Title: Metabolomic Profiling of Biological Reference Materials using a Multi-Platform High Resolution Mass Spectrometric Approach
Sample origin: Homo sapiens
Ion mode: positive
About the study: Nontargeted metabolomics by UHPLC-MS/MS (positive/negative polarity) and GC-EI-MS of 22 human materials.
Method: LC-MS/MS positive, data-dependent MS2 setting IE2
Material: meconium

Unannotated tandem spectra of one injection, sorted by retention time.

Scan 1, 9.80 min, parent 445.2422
81.0698:20 93.0699:14 95.0490:17 95.0854:15 105.0698:13 107.0855:17 109.0645:21 119.0854:13 121.1013:15 123.0804:15 125.0961:14 135.0805:13 145.1009:14 147.0800:14 149.0954:16 283.2049:16 311.1998:21 329.2105:27 347.2209:14 409.2744:23 427.2887:21 445.2434:100

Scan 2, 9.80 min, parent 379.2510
81.0698:65 95.0854:50 107.0857:39 119.0852:50 121.1013:39 133.1010:45 145.1008:42 147.1169:59 209.1161:50 250.1882:79 268.1987:100 281.1957:69 281.2221:76 297.1854:59 315.1934:50 325.1805:59 325.2197:63 343.1905:99 361.1524:47 361.1997:80 361.2393:45 379.2509:53

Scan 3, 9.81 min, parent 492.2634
81.0699:46 93.0698:46 95.0852:42 107.0854:51 109.1011:60 122.0269:45 123.1165:69 126.0218:100 133.1010:40 135.1164:43 151.1115:58 174.0583:58 181.1222:49 301.2165:62 317.2115:58 319.2266:90 331.2047:64 349.2168:88 367.2278:50 438.2312:42 456.2390:94 474.2505:92

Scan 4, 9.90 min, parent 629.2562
56.0233:1 56.0262:3 67.9155:1 69.9166:6 126.0212:2 164.0527:1 210.0585:1 424.2309:1 440.2240:1 442.2418:2 450.2089:1 458.2370:1 460.2532:2 468.2201:2 486.2299:8 504.2404:49 567.2559:5 575.2247:1 585.2610:1 593.2343:1 611.2443:17 629.2548:100

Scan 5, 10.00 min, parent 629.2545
56.0265:3 69.9127:1 69.9171:6 69.9235:2 126.0217:3 208.0638:1 222.0579:3 225.1636:2 238.0527:15 243.1734:1 404.2042:2 422.2128:2 440.2235:1 450.2093:3 468.2200:4 486.2296:8 504.2404:50 567.2544:1 575.2252:2 593.2331:4 611.2443:15 629.2453:100

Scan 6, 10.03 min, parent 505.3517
93.0698:39 95.0854:56 107.0854:55 109.1012:70 119.0854:55 121.1011:62 123.0803:56 125.0960:89 127.1117:70 133.1010:55 135.1168:43 137.0959:88 143.1064:46 147.1166:42 155.1063:63 159.1168:49 163.1111:62 171.1162:39 451.3214:52 469.3313:71 487.3426:78 505.3589:100

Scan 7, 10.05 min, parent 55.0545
53.0025:18 53.0389:39 55.0545:100

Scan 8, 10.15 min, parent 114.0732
55.0546:1 61.0106:2 68.0495:2 71.0291:2 72.0807:4 72.9371:17 73.0468:26 75.0261:1 79.0208:2 81.0000:1 86.0713:1 90.9476:11 91.0573:100 93.0366:2 108.9582:3 109.0680:2 114.0734:2

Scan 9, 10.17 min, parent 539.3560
81.0699:43 95.0490:61 97.0646:47 107.0855:46 109.1012:67 121.1008:69 123.0807:59 125.0963:53 127.1114:47 133.1006:55 137.0959:100 143.1063:52 145.1009:47 149.0957:57 155.1064:62 163.1115:62 181.1219:44 441.3145:80 451.1917:48 467.3182:47 485.3264:67 503.3368:52

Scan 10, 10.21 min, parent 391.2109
71.0492:28 81.0698:40 83.0490:28 93.0697:36 95.0490:30 95.0855:33 105.0698:38 107.0490:39 109.0646:63 119.0853:34 121.0644:35 123.0803:31 131.0852:39 135.0802:40 143.0854:29 145.1012:29 147.0803:35 149.0229:46 161.0959:34 355.1896:57 373.2005:84 391.2082:100

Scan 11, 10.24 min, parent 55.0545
53.0025:19 53.0389:36 55.0545:100

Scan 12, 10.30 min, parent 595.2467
126.0220:14 208.0633:5 222.0579:100 248.0733:23 274.0892:9 276.1047:3 336.2396:9 354.2507:5 380.2035:9 406.2192:18 424.2295:15 433.2231:10 434.2126:7 452.2245:51 461.2515:6 470.2347:10 479.2671:6 497.2735:3 505.2191:9 531.2336:28 577.2382:48 595.2532:56

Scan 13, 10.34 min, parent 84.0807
56.0498:100 84.0806:70

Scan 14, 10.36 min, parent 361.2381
81.0698:35 93.0696:27 95.0853:30 119.0853:30 121.1011:32 123.0801:50 133.1009:26 137.0959:32 145.1009:25 147.1169:25 149.0960:35 157.1009:29 159.1165:52 163.1114:31 217.1581:34 219.1375:32 222.1572:28 325.2157:31 343.1257:51 343.1867:36 343.2263:53 361.2383:100

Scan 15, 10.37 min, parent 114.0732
68.0495:1 71.0291:1 72.0808:4 72.9371:16 73.0468:24 75.0261:1 79.0207:2 80.0344:1 90.9476:9 91.0573:100 93.0365:2 108.9584:2 109.0679:2 114.0735:2

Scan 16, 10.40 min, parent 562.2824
59.0494:18 89.0596:25 101.0597:12 103.0754:25 121.1012:11 126.0217:44 133.0857:20 133.1011:16 135.1170:13 157.0858:69 159.1167:12 210.0584:24 222.0575:30 368.1669:16 370.1820:14 464.2824:22 480.2555:11 508.2500:36 516.2767:42 526.2619:59 544.2717:78 562.2769:100

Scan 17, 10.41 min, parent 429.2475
81.0698:47 93.0697:40 107.0854:45 109.0646:59 119.0852:48 131.0852:39 133.1010:43 145.1008:52 147.1167:63 159.1164:51 163.1113:41 253.1956:58 269.1896:100 271.2049:62 287.1999:61 295.2051:65 313.2158:46 331.2304:44 336.2394:63 349.2377:71 393.2774:56 411.2878:100

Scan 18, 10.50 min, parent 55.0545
51.0233:2 53.0025:17 53.0389:37 55.0545:100

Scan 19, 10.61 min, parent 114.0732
61.0105:1 62.9898:1 68.0495:1 71.0290:1 72.0807:3 72.9371:12 73.0468:25 75.0260:1 79.0209:2 81.0002:1 90.9476:8 91.0573:100 93.0366:2 108.9580:2 109.0678:1 114.0734:2

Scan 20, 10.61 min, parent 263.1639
79.0542:13 81.0698:15 93.0697:12 95.0854:13 105.0698:13 109.0647:11 121.1008:12 133.1011:13 137.0958:13 147.0803:19 147.1170:19 149.0960:11 185.0957:11 185.1320:14 189.0905:11 199.1481:14 203.1422:12 217.1586:14 227.1425:13 245.1167:12 245.1535:73 263.1613:100

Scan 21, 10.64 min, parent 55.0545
51.0233:2 53.0025:16 53.0389:38 55.0545:100

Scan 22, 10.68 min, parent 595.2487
126.0218:8 164.0524:2 172.0425:1 201.1633:1 210.0580:7 219.1747:1 222.0582:2 243.1741:3 248.0733:2 261.1837:2 336.2402:1 368.1879:1 386.1974:1 424.2282:1 426.2455:2 452.2247:3 469.2472:2 470.2352:27 549.2476:2 551.2626:1 577.2391:5 595.2507:100

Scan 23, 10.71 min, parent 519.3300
81.0698:51 95.0491:49 95.0854:47 107.0853:67 109.0645:50 109.1011:66 119.0852:44 121.1010:66 123.0804:65 125.0959:57 127.1115:53 133.1011:70 135.0803:43 137.0960:100 145.1012:55 149.0959:67 155.1064:62 163.1116:72 282.2296:98 465.3023:52 483.3156:63 501.3293:73

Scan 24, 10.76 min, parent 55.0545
51.0232:1 53.0025:18 53.0389:38 55.0545:100

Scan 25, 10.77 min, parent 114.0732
61.0106:1 68.0495:1 71.0290:1 72.0807:3 72.9371:10 73.0467:26 75.0260:2 79.0209:2 81.0001:1 86.0599:1 90.9476:8 91.0572:100 93.0366:2 108.9581:2 109.0679:1 114.0735:2

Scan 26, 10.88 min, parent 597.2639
89.0594:1 126.0219:3 208.0639:1 222.0578:3 251.0842:3 283.2046:1 285.1230:1 295.0740:2 296.0818:6 303.1336:2 338.2558:1 408.2282:2 426.2445:1 454.2396:11 463.2720:1 471.2649:1 472.1778:1 472.2506:43 481.2786:1 533.2429:1 579.2516:15 597.2631:100

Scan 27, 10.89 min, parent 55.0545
51.0232:2 53.0025:18 53.0389:37 55.0545:100

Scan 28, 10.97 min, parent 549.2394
61.0265:5 61.0292:11 95.0854:5 107.0854:5 123.0805:6 126.0214:6 159.1165:5 178.0681:9 199.0210:4 204.0839:9 228.0837:15 230.0996:7 373.2341:100 378.1866:5 406.2190:47 424.2294:33 460.2492:5 478.2620:7 495.2708:5 513.2827:6 531.2314:47 531.2938:5

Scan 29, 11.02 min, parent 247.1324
55.0545:21 81.0698:15 86.9898:15 97.1011:36 105.0005:28 119.0853:16 131.0856:13 133.1011:14 145.1010:18 151.0752:45 159.1165:14 173.1324:15 187.1113:16 187.1478:36 201.1270:21 201.1632:15 203.1065:40 211.1475:15 229.1226:59 229.1585:36 229.1947:14 247.1290:100

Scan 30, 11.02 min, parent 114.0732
61.0105:1 68.0495:1 71.0290:1 72.0808:3 72.9371:11 73.0468:24 79.0210:2 81.0002:1 90.9476:8 91.0573:100 93.0367:2 108.9581:2 109.0679:1 114.0734:3
